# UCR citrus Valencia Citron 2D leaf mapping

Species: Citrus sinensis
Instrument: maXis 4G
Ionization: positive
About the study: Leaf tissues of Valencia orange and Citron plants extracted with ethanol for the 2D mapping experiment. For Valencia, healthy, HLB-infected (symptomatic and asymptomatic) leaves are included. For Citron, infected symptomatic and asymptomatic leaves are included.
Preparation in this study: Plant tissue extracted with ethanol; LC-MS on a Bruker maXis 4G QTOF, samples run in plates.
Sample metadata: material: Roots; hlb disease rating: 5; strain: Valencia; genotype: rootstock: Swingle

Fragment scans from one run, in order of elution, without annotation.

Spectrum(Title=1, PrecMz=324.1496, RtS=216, msms=[(79.0535, 17), (107.0803, 27), (123.1165, 40), (139.1107, 22), (179.1525, 16), (194.1245, 16), (195.0779, 19), (200.1227, 16), (203.1232, 16), (217.0883, 18), (234.1254, 19), (236.0277, 19), (236.0839, 16), (243.0659, 18), (262.9897, 25), (266.1522, 22), (269.1071, 17), (269.1309, 29), (281.0204, 22), (282.0825, 25), (283.1247, 18), (286.1172, 18), (287.1494, 17), (289.0183, 16), (292.1385, 31), (293.1472, 18), (296.1124, 17), (300.1385, 77), (301.1614, 20), (305.1264, 33), (306.1534, 26), (314.1415, 54), (315.0880, 17), (315.1476, 100), (316.1562, 39), (324.1458, 60)])

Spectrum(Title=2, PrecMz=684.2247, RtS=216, msms=[(89.0340, 3), (90.0552, 3), (107.0837, 6), (116.0501, 5), (132.0482, 4), (134.0583, 100), (135.0623, 9), (152.0666, 10), (187.0716, 3), (205.1264, 3), (213.0570, 5), (263.1755, 3), (267.0683, 3), (272.8441, 4), (278.1040, 5), (289.0870, 4), (296.1131, 19), (297.1073, 3), (312.0802, 4), (317.1031, 4), (318.0898, 6), (335.2325, 3), (375.1036, 7), (376.0963, 3), (376.6704, 5), (377.6584, 10), (385.0006, 3), (385.1159, 3), (439.2123, 3), (528.6501, 4), (569.0910, 4), (595.1771, 3), (595.3177, 3), (677.2109, 3), (681.2172, 5), (684.2308, 44)])

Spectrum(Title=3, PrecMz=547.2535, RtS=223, msms=[(137.0943, 32), (143.0834, 23), (147.1154, 32), (168.0870, 18), (177.0518, 28), (181.0510, 21), (188.0783, 18), (189.0927, 20), (219.1056, 17), (233.1328, 21), (237.1212, 25), (261.1295, 17), (283.1649, 17), (311.1546, 31), (337.1809, 33), (355.1848, 20), (365.1699, 21), (377.2294, 20), (385.1066, 22), (389.1866, 20), (395.1880, 20), (396.1119, 17), (405.2015, 20), (416.1799, 17), (423.1525, 18), (423.2146, 26), (433.2025, 18), (451.2080, 30), (469.2237, 100), (487.2252, 29), (500.1270, 18), (521.6795, 20), (544.1035, 40), (544.2878, 18), (545.1094, 43), (547.2463, 56)])

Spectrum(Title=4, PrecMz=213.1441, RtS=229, msms=[(84.9546, 8), (125.9857, 13), (133.9779, 19), (134.9794, 11), (142.9819, 10), (180.0126, 9), (184.8377, 9), (192.9780, 7), (213.1436, 100)])

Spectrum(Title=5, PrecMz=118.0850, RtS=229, msms=[(117.9590, 5), (118.0428, 10), (118.0842, 100), (118.1194, 17)])

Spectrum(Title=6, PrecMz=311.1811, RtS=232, msms=[(107.0597, 6), (121.1027, 9), (139.0828, 10), (144.9782, 7), (145.0505, 7), (165.0443, 8), (167.0301, 7), (175.1409, 8), (179.0764, 8), (181.0854, 9), (188.9964, 6), (195.0199, 7), (199.0894, 8), (201.1256, 6), (202.0279, 6), (203.0174, 7), (212.0743, 7), (213.0508, 6), (215.1425, 10), (244.9996, 7), (247.1349, 10), (249.0577, 6), (249.0936, 8), (262.0549, 7), (269.0887, 10), (273.0417, 9), (278.0980, 8), (288.9182, 7), (289.1011, 9), (290.1400, 8), (293.1115, 7), (298.1040, 10), (299.1068, 8), (302.0956, 6), (309.1288, 13), (311.1808, 100)])

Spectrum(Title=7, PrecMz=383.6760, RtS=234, msms=[(107.0461, 1), (136.0751, 1), (183.0590, 1), (225.0826, 1), (239.0951, 1), (248.0729, 1), (260.1129, 1), (264.1006, 1), (273.1248, 1), (279.1360, 1), (304.1270, 1), (307.1409, 1), (312.1425, 1), (313.1316, 1), (318.1607, 1), (325.1569, 1), (326.1610, 1), (328.8618, 1), (332.1720, 1), (340.1547, 1), (341.0974, 1), (354.6680, 2), (355.1762, 2), (360.6827, 1), (361.6740, 2), (368.6691, 8), (369.1714, 2), (369.6793, 3), (370.1762, 1), (370.6818, 1), (374.6690, 10), (375.1726, 6), (375.6693, 2), (376.6880, 1), (377.6799, 1), (383.6758, 100)])

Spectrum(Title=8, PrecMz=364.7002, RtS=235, msms=[(86.0945, 100), (87.0460, 9), (87.0994, 7), (109.0290, 6), (121.0661, 6), (136.0753, 16), (149.0353, 5), (157.0938, 6), (158.9968, 6), (161.1299, 6), (165.0903, 21), (175.0841, 6), (178.0546, 7), (185.0786, 8), (189.0522, 5), (195.1091, 6), (230.1276, 6), (242.1152, 6), (246.0492, 6), (251.1373, 6), (263.0875, 6), (273.2731, 7), (277.0787, 8), (305.1238, 10), (309.1687, 10), (313.0961, 7), (332.1157, 8), (332.1775, 21), (332.2345, 12), (334.1702, 8), (338.1409, 8), (339.1790, 13), (349.2592, 8), (354.1681, 6), (354.6772, 12), (363.1638, 11)])

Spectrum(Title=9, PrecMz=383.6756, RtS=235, msms=[(109.0591, 1), (130.0681, 1), (175.0689, 1), (190.0571, 1), (192.0640, 1), (193.0537, 1), (197.0734, 1), (213.0562, 1), (256.9935, 1), (257.0452, 1), (271.0620, 1), (271.0907, 1), (284.0971, 1), (299.1007, 1), (304.1348, 1), (313.1369, 2), (346.0947, 1), (349.8738, 1), (351.1192, 1), (354.6714, 1), (359.6614, 1), (360.6752, 2), (361.1600, 1), (361.6731, 2), (368.6710, 3), (369.1674, 1), (369.6688, 3), (370.1751, 1), (372.1471, 1), (374.6697, 11), (375.1720, 4), (375.6745, 2), (376.6794, 2), (383.6757, 100)])

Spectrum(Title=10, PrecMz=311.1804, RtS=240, msms=[(95.0834, 7), (121.1007, 5), (135.0753, 5), (137.0074, 7), (149.1266, 6), (167.0697, 8), (177.0832, 6), (202.9770, 5), (209.0224, 8), (209.0620, 5), (225.0724, 7), (229.0760, 7), (244.9957, 5), (269.0938, 10), (288.1300, 7), (302.0985, 11), (304.0184, 6), (309.1122, 9), (309.2288, 6), (311.1812, 100)])

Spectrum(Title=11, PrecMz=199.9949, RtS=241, msms=[(120.9517, 7), (145.0631, 9), (157.9571, 9), (158.0042, 12), (175.9525, 8), (176.0143, 49), (176.9746, 19), (184.9653, 7), (193.9821, 7), (194.0192, 5), (194.0522, 12), (194.9852, 34), (195.0513, 9), (199.9976, 100)])

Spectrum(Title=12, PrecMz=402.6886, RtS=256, msms=[(130.0629, 11), (140.1102, 3), (156.9795, 3), (165.0571, 3), (173.0103, 3), (194.1065, 4), (213.0434, 3), (229.0935, 4), (239.0758, 3), (241.0873, 4), (242.1024, 3), (257.0995, 3), (261.9113, 3), (268.1408, 5), (276.1638, 3), (301.1378, 4), (306.1152, 3), (310.1124, 3), (327.1086, 4), (329.0724, 3), (329.1297, 3), (329.6780, 6), (352.1817, 4), (353.1718, 3), (353.6541, 4), (366.1272, 3), (367.9733, 3), (380.8759, 6), (381.6850, 3), (382.1879, 3), (388.6897, 5), (389.1966, 6), (391.7357, 3), (393.6808, 4), (400.1213, 3), (402.6898, 100)])

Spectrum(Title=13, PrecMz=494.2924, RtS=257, msms=[(105.0345, 5), (111.0604, 7), (133.1015, 5), (159.0490, 6), (218.1584, 5), (222.0279, 5), (233.0735, 10), (243.1415, 5), (245.1389, 8), (247.1290, 5), (256.1491, 5), (288.9339, 6), (305.0230, 7), (323.0389, 8), (334.8512, 6), (337.1602, 19), (341.1115, 6), (359.0841, 6), (361.0082, 6), (370.1888, 7), (373.1201, 6), (373.1749, 10), (375.1835, 6), (401.9635, 9), (405.0536, 7), (413.1363, 5), (431.2239, 19), (432.2604, 7), (453.0733, 7), (462.1439, 6), (464.5315, 7), (465.1583, 11), (472.1388, 7), (477.2772, 7), (492.1824, 11), (494.2917, 100)])

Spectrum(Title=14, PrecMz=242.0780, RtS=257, msms=[(131.0319, 7), (133.0995, 7), (154.9793, 8), (157.0883, 9), (158.9709, 7), (173.0615, 4), (179.1824, 5), (182.0016, 6), (185.0647, 5), (187.0362, 7), (189.0496, 8), (197.0572, 10), (205.0399, 7), (212.0717, 9), (215.0690, 12), (219.0002, 11), (221.0361, 11), (222.0350, 5), (224.0765, 11), (226.1803, 34), (227.0481, 7), (229.0853, 8), (239.0176, 11), (242.0753, 100)])

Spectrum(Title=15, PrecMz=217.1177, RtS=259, msms=[(121.1025, 5), (150.0919, 4), (157.1332, 6), (174.9727, 12), (179.0471, 12), (182.0506, 5), (193.0084, 6), (193.0504, 9), (209.0099, 7), (211.0099, 6), (217.1196, 100)])

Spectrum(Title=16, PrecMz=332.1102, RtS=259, msms=[(148.0785, 3), (149.0400, 5), (150.0631, 7), (151.9875, 4), (159.1164, 4), (164.9140, 3), (168.0070, 7), (169.1926, 5), (184.0263, 4), (189.0563, 3), (199.0663, 5), (201.1707, 3), (211.1342, 3), (216.0432, 3), (221.0330, 3), (226.0335, 3), (228.0650, 3), (231.0484, 3), (231.9997, 3), (242.0423, 8), (243.0170, 3), (259.0397, 8), (260.0548, 25), (261.0544, 3), (274.0904, 3), (275.0781, 4), (286.1213, 3), (288.0415, 4), (302.0672, 16), (303.0706, 7), (309.0604, 7), (314.0681, 5), (316.0608, 7), (317.0838, 51), (322.0098, 4), (332.1090, 100)])

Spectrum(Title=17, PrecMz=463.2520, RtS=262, msms=[(79.0539, 9), (81.0312, 10), (81.0695, 17), (95.0828, 9), (109.0242, 10), (115.0760, 7), (119.0825, 9), (127.0380, 30), (127.0623, 6), (133.0976, 15), (135.0773, 7), (139.0730, 13), (145.0595, 7), (152.9314, 8), (161.1294, 36), (173.1239, 7), (179.1403, 48), (197.1593, 20), (237.1443, 19), (251.1068, 10), (259.1187, 15), (259.1822, 9), (269.1513, 8), (271.1190, 10), (305.1709, 18), (315.1173, 10), (316.1645, 7), (323.1126, 7), (323.1824, 69), (324.1877, 18), (341.1215, 7), (341.1916, 100), (342.1986, 34), (359.2085, 18), (460.4895, 8), (461.7147, 7)])

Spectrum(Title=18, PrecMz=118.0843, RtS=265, msms=[(86.5764, 5), (118.0852, 100)])

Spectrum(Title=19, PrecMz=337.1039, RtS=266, msms=[(191.0342, 39), (283.1523, 35), (290.8886, 44), (291.8765, 50), (294.9218, 85), (295.8786, 50), (298.1069, 52), (299.9242, 61), (305.6649, 67), (308.9042, 100), (309.9034, 41), (312.9167, 50), (313.9280, 63), (314.9181, 52), (324.0974, 70), (328.1605, 61), (329.1413, 54), (330.9442, 50), (334.7965, 39)])

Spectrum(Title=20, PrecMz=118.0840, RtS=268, msms=[(76.9258, 6), (115.0012, 7), (118.0837, 100)])

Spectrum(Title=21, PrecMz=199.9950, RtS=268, msms=[(120.9541, 10), (122.9460, 10), (124.9974, 8), (140.9570, 8), (142.0603, 7), (145.0346, 5), (151.0245, 11), (155.0498, 10), (157.1002, 9), (157.9577, 8), (157.9978, 22), (158.9682, 27), (164.1886, 10), (165.0258, 14), (168.0142, 14), (168.9636, 11), (175.9720, 36), (176.0107, 27), (176.0402, 16), (176.9558, 10), (176.9766, 18), (178.0549, 15), (178.9743, 7), (182.9870, 9), (183.1462, 8), (188.0519, 10), (193.9726, 18), (194.9895, 51), (195.9864, 7), (199.9939, 100)])

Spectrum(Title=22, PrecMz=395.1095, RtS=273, msms=[(165.0912, 13), (174.9014, 14), (177.0511, 9), (177.0774, 9), (210.9826, 10), (233.1094, 14), (233.9289, 17), (246.0786, 12), (251.9298, 15), (261.8824, 14), (273.8986, 26), (274.1426, 13), (275.1204, 13), (279.0859, 15), (279.1078, 12), (287.1204, 13), (299.8993, 11), (301.0716, 16), (317.9782, 19), (321.9216, 10), (325.1581, 15), (330.0565, 13), (332.8068, 19), (334.9102, 14), (346.8976, 13), (349.0558, 17), (353.8717, 11), (354.8816, 11), (366.9323, 12), (368.8674, 13), (370.9194, 10), (377.8947, 13), (384.1552, 12), (388.1714, 15), (393.1930, 14), (395.1038, 100)])

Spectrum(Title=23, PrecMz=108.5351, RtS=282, msms=[(86.0111, 16), (87.0043, 23), (94.9926, 29), (96.0073, 100), (97.9324, 10)])

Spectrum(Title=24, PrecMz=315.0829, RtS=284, msms=[(124.0144, 3), (149.0567, 9), (154.9835, 3), (156.9774, 3), (186.9195, 3), (189.0891, 2), (202.9798, 2), (203.0338, 2), (213.1775, 3), (226.0620, 9), (251.9147, 3), (254.0033, 3), (254.0515, 9), (255.0567, 6), (255.1993, 4), (256.0104, 5), (256.9770, 3), (257.0404, 4), (257.1030, 3), (261.9204, 5), (271.0623, 9), (275.0424, 3), (278.1187, 2), (282.0511, 20), (283.0185, 2), (285.9150, 2), (291.6812, 2), (292.8940, 2), (295.1873, 3), (297.0336, 2), (299.0542, 17), (300.0635, 13), (305.2514, 3), (305.8864, 3), (313.1794, 4), (315.0845, 100)])

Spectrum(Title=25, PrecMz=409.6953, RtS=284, msms=[(99.9758, 4), (119.0806, 5), (130.0624, 21), (173.0344, 4), (175.0354, 4), (177.0703, 5), (201.0058, 4), (233.1136, 4), (244.1445, 5), (284.0562, 4), (284.1249, 4), (301.1174, 5), (311.8830, 4), (314.1012, 4), (326.0857, 5), (336.1289, 4), (340.3839, 7), (343.1475, 5), (347.2016, 5), (347.6784, 4), (354.8896, 8), (355.8654, 6), (356.8763, 5), (357.1082, 4), (359.8670, 5), (360.6825, 5), (380.1685, 4), (386.8842, 5), (387.8960, 4), (388.8825, 8), (388.9700, 4), (390.0776, 4), (390.1326, 4), (396.1897, 5), (399.2027, 6), (409.6964, 100)])

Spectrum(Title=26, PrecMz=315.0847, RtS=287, msms=[(109.0996, 6), (133.9871, 7), (149.0210, 6), (149.0634, 8), (150.0618, 4), (175.1072, 4), (177.0398, 4), (185.0626, 4), (227.0146, 4), (227.0398, 3), (239.1929, 5), (249.1746, 9), (254.0554, 55), (255.0556, 5), (256.9361, 3), (257.0436, 7), (270.0313, 6), (271.0577, 12), (272.0147, 7), (272.0495, 5), (276.9063, 7), (282.0537, 37), (287.1171, 5), (299.0549, 6), (300.0596, 28), (301.0527, 6), (301.0720, 8), (302.0726, 8), (302.8618, 3), (305.9451, 5), (312.9328, 5), (313.1988, 3), (313.2466, 6), (315.0818, 100)])

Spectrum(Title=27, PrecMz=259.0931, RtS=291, msms=[(118.0446, 3), (119.0502, 3), (126.0342, 2), (135.9391, 3), (162.0071, 2), (171.0773, 2), (174.0265, 4), (183.0357, 3), (193.0370, 3), (197.1430, 3), (198.8997, 3), (198.9236, 2), (201.0555, 4), (202.0204, 4), (205.0586, 5), (212.9241, 3), (212.9982, 3), (213.0856, 4), (214.0599, 3), (215.0262, 2), (216.9095, 3), (217.0452, 5), (220.2783, 5), (225.0489, 2), (229.0479, 18), (231.1015, 6), (234.9389, 9), (236.9194, 3), (236.9435, 3), (237.1264, 5), (243.0666, 3), (244.8292, 2), (252.9467, 20), (253.9406, 5), (254.9535, 6), (259.0927, 100)])

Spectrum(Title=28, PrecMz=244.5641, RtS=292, msms=[(102.9707, 12), (129.0544, 10), (132.0549, 6), (153.0625, 11), (160.0092, 14), (161.0378, 9), (173.0144, 13), (178.9748, 10), (186.0630, 12), (188.0709, 23), (189.0358, 16), (189.0594, 10), (190.1668, 7), (191.9420, 12), (195.0098, 10), (200.0556, 10), (210.9309, 7), (218.0351, 100), (223.7441, 9), (225.1604, 7), (226.0440, 10), (226.9993, 12), (227.0233, 25), (228.0404, 15), (228.0815, 8), (229.0897, 12), (230.9232, 10), (233.0544, 10), (233.0976, 14), (242.0571, 29)])

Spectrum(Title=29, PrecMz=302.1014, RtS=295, msms=[(113.0982, 5), (117.9958, 4), (121.0984, 4), (163.0734, 3), (180.0386, 5), (181.0363, 3), (183.0280, 3), (183.0689, 3), (184.9656, 4), (188.0314, 5), (201.0420, 4), (205.9541, 4), (212.0504, 3), (225.0448, 4), (242.0422, 4), (244.0555, 8), (248.9471, 4), (255.0191, 5), (259.0749, 7), (259.8945, 5), (262.9661, 3), (271.0469, 4), (272.0667, 8), (274.1117, 5), (278.9312, 5), (284.1867, 3), (286.0692, 13), (286.2075, 5), (287.0152, 4), (287.0758, 86), (287.7208, 5), (287.9141, 4), (288.0787, 8), (295.9858, 3), (300.1610, 3), (302.0981, 100)])

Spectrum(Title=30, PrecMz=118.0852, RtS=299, msms=[(104.0088, 8), (115.5013, 11), (118.0845, 100)])
